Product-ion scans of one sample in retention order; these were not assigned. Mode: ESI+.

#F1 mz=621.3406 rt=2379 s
161.1335/23
223.2757/38
225.0609/232
229.0106/152
239.0651/222
271.2151/42
279.2211/73
281.2769/53
285.2050/61
335.1460/153
337.2113/122
348.1988/30
353.1207/25
377.0899/97
415.2162/1000
416.3118/24
433.2561/260
453.0913/36
479.1718/148
509.2259/316
509.9021/30
565.2418/855
565.9089/58
603.3416/37
612.4498/35

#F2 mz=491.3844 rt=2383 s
194.0620/66
199.0741/36
215.1897/70
247.1323/49
262.9875/83
298.1848/108
337.2553/95
349.4000/213
361.0403/151
362.1942/96
374.2314/55
386.0409/147
395.1950/144
403.0990/130
404.2975/42
419.6746/156
421.0386/67
427.2117/68
431.3098/410
433.3164/201
435.3989/106
443.3687/85
446.2946/343
447.4176/179
450.1856/132
455.6784/61
456.2843/141
457.7787/193
458.4713/96
461.3743/114
463.5354/89
473.3580/1000
474.1668/328
475.2011/58
483.0317/316
489.3702/39

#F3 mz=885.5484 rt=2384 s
107.8939/30
109.1012/30
184.0730/1000
185.0766/98
269.2238/41
283.0173/75
285.7050/30
287.2410/55
319.2194/35
326.0819/30
339.2872/70
343.2614/44
352.2454/31
369.2838/59
466.2778/38
473.8268/28
505.6003/35
569.4880/32
617.8318/30
625.5200/309
765.8601/34

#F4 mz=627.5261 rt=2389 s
164.1002/22
177.1442/25
187.2349/40
203.1311/40
204.1837/100
205.1968/52
216.2725/35
223.1171/23
228.2228/55
231.2767/20
269.2020/141
270.2807/127
281.2333/33
311.2736/33
323.3484/33
326.2996/37
339.3344/795
340.3591/1000
341.3370/958
344.4148/35
345.3085/88
377.2436/30
447.2907/33
461.7025/42
503.4058/46
537.1450/39
538.1374/21
541.0726/30
543.0807/31
549.6240/29
553.5484/20
559.3650/28
567.5543/30
589.2957/34
609.1873/42
611.5921/71

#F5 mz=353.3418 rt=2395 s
111.1262/228
125.1298/213
167.1706/137
179.1077/189
181.1088/145
184.0349/129
185.2172/70
193.0983/127
195.0702/36
199.1232/57
223.0500/59
241.1603/136
253.1662/26
257.2238/67
261.2077/85
267.2629/149
269.0699/101
275.2238/54
277.1405/50
279.2781/410
281.1474/323
285.2763/87
289.9003/40
293.0483/404
294.1265/74
299.1278/122
301.2902/98
309.0429/54
311.1112/351
320.9190/86
335.2738/1000

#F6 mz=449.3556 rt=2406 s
141.1251/450
142.1203/268
143.1714/67
149.0500/35
150.0490/26
167.0910/52
168.0495/33
169.1377/28
289.2116/149
290.2645/322
291.2024/267
307.1625/191
308.2204/708
309.2293/755
337.3082/62
349.0914/25
361.3731/36
365.1842/34
389.4213/47
390.3290/52
391.2098/38
393.1641/1000
394.0953/20
407.3508/28
431.3808/289
432.3565/116
433.2930/37

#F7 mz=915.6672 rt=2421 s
259.1030/93
267.2038/186
268.8983/98
283.0989/148
317.3673/97
464.4401/79
469.3283/1000
545.6005/157
583.7222/167
601.6138/224
613.2827/171
614.5317/94
623.5936/74
631.5233/212
649.5276/113
655.5447/267
667.2235/77
675.5992/139
770.7911/120
772.8118/140
788.7841/91
818.0101/125
827.7050/151
829.6332/307
840.4371/101
848.4586/236
856.6322/370
857.5568/214
859.4425/251
866.0717/89
872.2048/111
887.2770/123
897.5837/935
898.6796/196
899.2897/82
901.5288/487

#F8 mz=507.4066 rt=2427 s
197.2457/44
222.0232/34
224.1562/33
225.2401/114
227.2010/85
229.0828/62
243.0095/92
247.2435/45
253.1862/109
270.8819/42
279.2877/33
285.0071/95
307.3175/46
317.3264/77
319.2044/50
367.0607/99
389.4071/33
395.2164/98
399.9294/30
409.4192/138
422.1878/54
423.3546/51
447.4622/297
449.9897/159
451.2460/316
459.3048/55
463.0730/86
465.3115/35
475.1141/73
476.0669/60
477.4553/55
489.4044/1000
490.3971/92
491.0164/56
498.0940/73
498.8086/57

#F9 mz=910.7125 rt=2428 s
147.0977/21
155.1548/20
184.0730/457
203.1763/21
204.1831/26
214.9629/24
265.0060/37
266.0135/35
283.0186/1000
284.0224/481
285.0230/547
286.0242/65
339.2886/32
340.2925/78
341.2960/39
449.9565/20
521.6520/21
626.5158/24
628.5303/74
648.5039/48
649.5098/62
650.5114/146
687.8390/23

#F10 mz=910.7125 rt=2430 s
283.0185/130
284.0194/74
285.0517/103
285.9870/31
626.3359/32
627.5824/59
628.5724/92
647.5278/59
648.5600/462
649.5981/354
650.5483/1000
666.7269/21
892.6165/79
893.6034/35

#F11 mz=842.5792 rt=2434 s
184.0778/444
218.1696/70
254.8552/32
266.1000/78
266.9701/83
389.4094/65
416.2675/44
419.2379/218
425.1140/208
449.2972/1000
450.3293/177
455.2112/128
487.2719/117
500.9373/76
512.3050/206
534.3925/109
560.6539/78
572.4200/168
622.3569/174
635.7341/60
636.6771/74
657.7043/138
659.9181/67
701.3915/174
702.5634/60
782.4385/187
783.6924/129
784.7076/149
799.4857/23
804.9905/117
806.5575/49
807.7322/91
824.6456/454
825.4316/178

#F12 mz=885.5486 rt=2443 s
91.0704/51
184.0729/583
185.2091/61
235.2335/58
266.0674/68
283.0186/1000
284.0212/351
285.0229/153
287.2368/113
287.8304/57
311.7102/63
339.2890/158
343.2607/98
423.0765/67
602.5293/107
603.5239/219
616.3063/71
623.6758/65
625.5166/497
626.4947/68
668.1060/64

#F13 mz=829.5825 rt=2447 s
184.0732/1000
185.0766/125
219.1740/229

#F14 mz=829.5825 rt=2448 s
184.0685/38
417.4118/415
461.2631/321
483.2077/107
503.2914/324
548.8948/162
612.2040/1000
628.4160/419
667.5089/276
685.4294/209
745.2006/231
801.7075/231
811.5076/304

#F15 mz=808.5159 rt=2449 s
152.0066/66
153.0106/8
184.0731/61
219.1742/31
220.1776/23
241.1560/29
242.1595/25
243.1631/5
370.1739/104
371.1770/125
372.1792/50
588.3412/17
589.3434/73
590.3464/93
808.5140/1000

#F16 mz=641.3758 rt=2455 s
134.9816/50
165.0667/42
195.0253/1000
213.0035/57
223.1421/94
283.1685/72
294.1341/48
298.0281/93
311.3107/54
313.2639/188
315.1972/69
319.1042/47
323.2995/46
354.2033/74
411.3643/60
412.4096/84
453.2585/145
469.3055/111
483.5414/43
515.5457/69
525.8295/76
544.1259/59
551.3456/81
563.3107/50
567.3411/66
568.3611/87
580.4198/122
581.6700/296
582.3886/71
583.5112/141
584.4339/73
599.1906/70
609.7758/74
623.5710/629
624.4347/402
625.4582/105

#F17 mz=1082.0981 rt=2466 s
332.0201/76
491.1072/295
680.5565/839
744.2651/356
771.5500/669
816.2396/616
817.5408/155
864.2656/1000
940.6017/290
954.5404/253
980.6030/223
997.5525/313
1021.2501/91
1022.9290/777
1046.7273/475
1048.3359/186
1064.1559/424
1064.7711/487

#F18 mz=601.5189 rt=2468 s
131.0659/9
133.1201/8
135.0699/29
137.0848/9
147.0539/9
149.1842/14
153.1306/8
161.1447/24
163.1159/44
171.0873/9
173.1563/11
175.0559/23
177.1678/13
181.1699/7
189.0786/18
191.1466/10
203.1463/11
221.2021/9
223.1140/10
245.1652/24
247.2479/22
249.2002/14
263.1796/130
265.2376/176
283.2713/15
301.2753/22
314.2955/21
319.2452/193
320.3627/16
321.3623/40
335.3584/11
339.3159/19
509.5187/11
527.5161/68
545.5512/49
601.5131/1000

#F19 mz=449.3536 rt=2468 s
85.1030/224
86.1208/275
141.1536/765
142.1306/881
143.1300/342
148.9949/91
168.0594/23
219.2451/37
243.0713/132
283.3004/49
289.2652/435
290.2549/1000
291.1799/976
296.9762/27
307.3341/316
308.2277/736
309.1765/972
321.3347/51
339.1258/21
388.9295/72
390.0028/74
393.0919/70
417.4440/50
431.3253/371
432.3407/144
440.3545/94

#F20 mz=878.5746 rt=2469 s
286.9666/142
366.2881/58
387.9908/78
442.1943/46
463.1956/58
467.3155/40
535.6033/26
543.5825/61
553.7776/29
616.3110/99
617.2083/39
618.8258/111
623.4485/66
660.8030/62
679.7926/23
693.3862/153
695.7467/44
698.4069/31
700.4896/26
735.3748/25
774.3649/43
775.3392/33
776.4612/45
780.6898/41
791.5585/174
793.8148/137
797.1490/55
804.6655/40
814.9788/41
817.5005/102
819.7661/1000
823.4011/52
834.6334/28
848.8290/74
860.3550/117
861.6866/35

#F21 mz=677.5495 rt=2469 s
184.0731/1000
185.0768/281
186.0775/127

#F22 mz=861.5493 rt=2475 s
184.0204/73
369.0993/90
449.2859/170
475.8888/231
501.1986/84
505.3439/1000
508.4621/93
509.2474/116
523.3535/176
555.3735/117
601.7147/220
605.4182/67
606.7981/88
611.1818/218
618.5521/94
643.3455/252
644.8682/222
651.2611/230
657.4434/156
699.6116/121
710.6163/133
717.6118/180
727.3527/110
742.2462/243
763.7328/211
774.6478/302
776.5861/174
802.5405/515
804.4025/325
805.8007/105
815.5383/64
825.6432/303
829.4766/77
843.6179/995
845.5076/184
848.2000/131

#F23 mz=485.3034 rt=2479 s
146.0050/178
184.1158/163
233.2833/565
274.1905/249
297.2408/202
306.0987/338
307.1934/249
315.2504/735
358.2738/207
359.4291/521
383.3212/386
426.2105/731
429.3541/1000
441.9875/625
467.3552/348
468.3499/741
475.1345/228
483.1914/394

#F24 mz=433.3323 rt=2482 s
149.1172/56
208.9619/125
211.0266/96
275.1934/139
289.3123/31
318.9164/67
320.9515/1000
322.0739/48
322.9855/842
344.1645/24
345.1512/20
347.3909/20
373.0706/27
377.0779/59
391.4368/35
415.3905/21

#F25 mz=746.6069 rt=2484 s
183.9960/1000
185.0908/112
364.3883/47
434.2640/20
441.3517/26
463.2956/50
549.3271/20
565.5437/35
567.1440/25
605.6619/34
623.7256/55
648.7736/26
649.6401/45
687.5380/37
704.9069/53
746.5974/156

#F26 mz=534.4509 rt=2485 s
133.0908/184
182.0298/57
243.1594/58
279.1972/51
296.0672/110
311.2693/104
332.3649/54
334.3214/93
349.1363/45
355.1232/60
386.3562/56
391.4506/51
392.3385/53
394.0262/82
419.2151/52
426.4089/65
429.3669/142
433.3924/98
446.1983/74
447.4423/114
458.4618/77
474.1993/201
474.8954/95
479.4791/55
480.2557/84
485.3810/57
489.3423/84
491.4757/113
492.4137/64
493.1995/161
499.3351/114
503.1805/101
506.1272/64
516.4670/1000
517.4543/605
518.3164/102

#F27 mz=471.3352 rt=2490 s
171.0053/27
172.0081/8
329.1721/68
330.1754/162
331.1783/65
471.3352/1000

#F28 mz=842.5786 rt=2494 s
184.0682/249
199.0518/73
256.1966/213
262.3037/736
346.1158/99
463.3620/82
470.5605/97
487.3726/62
488.6786/124
500.5658/1000
501.2146/77
502.6984/241
518.6959/997
525.2140/75
600.0406/65
648.6189/62
659.7458/130
662.5759/243
674.6309/66
680.5929/839
701.7965/69
739.4813/134
741.5697/66
745.1222/103
755.5729/133
757.4713/75
767.5255/136
782.6071/138
783.8818/247
796.6832/179
798.7782/228
799.8325/72
806.6757/149
810.6862/76
812.6705/143
824.6949/501

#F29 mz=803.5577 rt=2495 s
184.0196/361
185.1287/21
220.1083/27
221.8893/67
365.1927/60
433.2303/57
435.2480/163
437.3048/41
440.4086/50
448.8006/36
487.3973/50
501.1051/66
513.7003/96
534.2687/40
560.5300/130
562.2795/127
563.2490/49
578.4712/41
604.6030/83
618.5927/116
664.9100/190
679.2579/60
693.5684/87
700.1593/72
702.4569/146
717.4312/76
743.3069/206
744.6207/223
773.3369/24
785.6171/531
803.5588/1000

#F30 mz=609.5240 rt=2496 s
141.1587/86
160.9521/93
165.1493/56
171.0432/99
173.1854/54
181.0957/111
183.1173/86
201.0803/52
207.0701/65
211.1943/74
213.1178/213
221.0950/41
223.1800/81
225.1696/285
227.1347/217
241.1276/39
251.2441/75
259.1107/71
263.2553/342
269.1064/41
281.1557/1000
293.2052/328
302.9644/53
305.2649/46
311.3020/127
327.3657/60
338.1961/43
341.1275/99
353.3753/50
367.3036/161
369.1822/219
369.8506/62
399.2816/46
437.0433/54
521.4985/48
573.2951/110

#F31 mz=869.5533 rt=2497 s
184.0609/52
207.7882/36
243.0801/33
265.8954/48
288.2692/32
311.3535/46
341.2093/52
423.0952/39
425.4550/30
492.4481/48
511.2161/66
535.5555/30
553.5769/30
556.7133/56
585.4596/51
587.0439/28
604.0663/48
609.5579/1000
610.7192/42
613.2685/59
628.6475/51
649.4312/41
662.4938/57
692.3153/85
721.0079/32
771.4825/44
783.6812/50
784.5063/28
805.4558/45
807.7112/53
809.6310/158
810.8062/95
833.7076/65
837.7638/32
851.3416/316
852.7252/49

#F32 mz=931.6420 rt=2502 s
184.0727/127
204.1153/47
232.7606/37
284.2999/42
286.9902/1000
287.9939/218
288.9944/135
317.3944/44
493.0215/47
594.1474/47
671.4452/439
719.1473/40
745.6670/47
762.4648/48

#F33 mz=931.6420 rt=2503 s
223.1346/40
286.9656/397
287.9639/191
289.0858/97
303.0651/25
328.2949/23
470.2973/20
485.3792/26
488.6508/30
498.3032/21
563.7931/23
613.6552/23
633.2832/27
648.4342/52
649.5290/24
671.4974/1000
672.4172/34
689.5168/291
711.0160/76
731.2976/31
746.5432/20
759.6847/31
769.7131/56
775.4432/28
797.2477/29
809.7430/56
833.8949/45
841.4659/21
846.7917/23
881.7786/29
887.5371/25
888.3811/43
912.8529/68
913.6400/245
914.7592/45
931.6447/724

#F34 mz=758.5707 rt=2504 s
184.0172/1000
281.0085/115
429.0145/52
503.1221/134
573.6229/25
617.6217/79
698.4795/22
699.5309/57
740.6349/107

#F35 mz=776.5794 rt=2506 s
272.3135/227
410.4389/190
438.1835/156
446.4450/738
492.4641/208
511.7237/228
521.2043/265
522.5349/1000
542.4976/135
593.4448/311
617.7115/339
635.6204/284
717.4086/421
718.6998/339
721.2936/183
732.5471/461
740.5498/399
741.5092/98
748.9910/140
750.8820/584
751.7040/268
759.0699/713
765.3735/399

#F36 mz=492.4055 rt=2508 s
151.0155/341
360.9446/1000
417.4750/670
475.3628/627
477.3029/957

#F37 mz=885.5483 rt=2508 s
116.0937/28
128.8869/26
136.0774/26
184.0728/787
185.0767/82
265.0071/35
283.0183/1000
284.0218/304
285.0229/209
286.2367/27
339.2880/59
505.0241/26
530.5919/25
601.5205/37
602.5237/54
603.5263/173
625.5151/155
686.0135/26
734.1308/26
751.9135/26
839.9784/24

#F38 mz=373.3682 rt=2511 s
93.0200/1000
109.0355/138
137.1388/282
141.1747/182
149.0666/103
162.2110/175
186.8886/62
232.1443/115
239.0899/171
309.3667/171
314.1873/423
315.9402/257
325.9934/357
345.3752/71
357.1298/124

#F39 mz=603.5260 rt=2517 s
133.0034/130
145.0835/147
161.1025/103
162.1448/88
163.0951/293
164.1389/100
173.1122/140
175.1758/96
177.1828/114
178.1181/135
189.1061/98
195.1662/110
203.0919/140
214.1509/149
217.1860/117
237.0963/184
239.2242/118
240.1443/92
249.1818/117
266.3337/160
272.2667/197
289.2145/204
314.2568/96
319.2206/355
321.3418/127
329.3051/102
336.0425/147
339.2644/114
340.2509/518
341.2800/327
346.2403/1000
347.4153/384
496.6962/89
529.6133/130
546.5638/105
585.0911/290

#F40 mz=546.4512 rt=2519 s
159.0806/66
196.0292/40
198.1134/29
208.0313/25
213.1049/21
219.2112/47
243.2912/34
247.2211/75
264.1617/48
307.1538/102
318.0657/31
339.1747/104
341.1951/26
345.1555/224
346.1323/563
347.2708/29
387.2445/46
403.3530/51
406.0916/223
411.3279/46
447.3117/51
457.2673/36
468.3315/31
488.9120/46
508.6680/52
515.0386/133
519.4011/24
528.5199/191
529.4639/1000
530.1016/62
537.9918/164

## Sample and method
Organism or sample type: Homo sapiens
Instrument: LTQ Orbitrap Velos
Study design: Human Calu-3 lung cells were infected with pandemic H1N1 influenza virus (Cal04) or mock-infected, and lipids were profiled over a time course. Five biological replicates per condition and time point were collected.
Method: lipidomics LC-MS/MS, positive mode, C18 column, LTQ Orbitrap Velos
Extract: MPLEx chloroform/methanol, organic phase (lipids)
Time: 7 h
Material: cultured lung cells, lipid extract
Treatment: mock infection
Strain: Calu-3
Study: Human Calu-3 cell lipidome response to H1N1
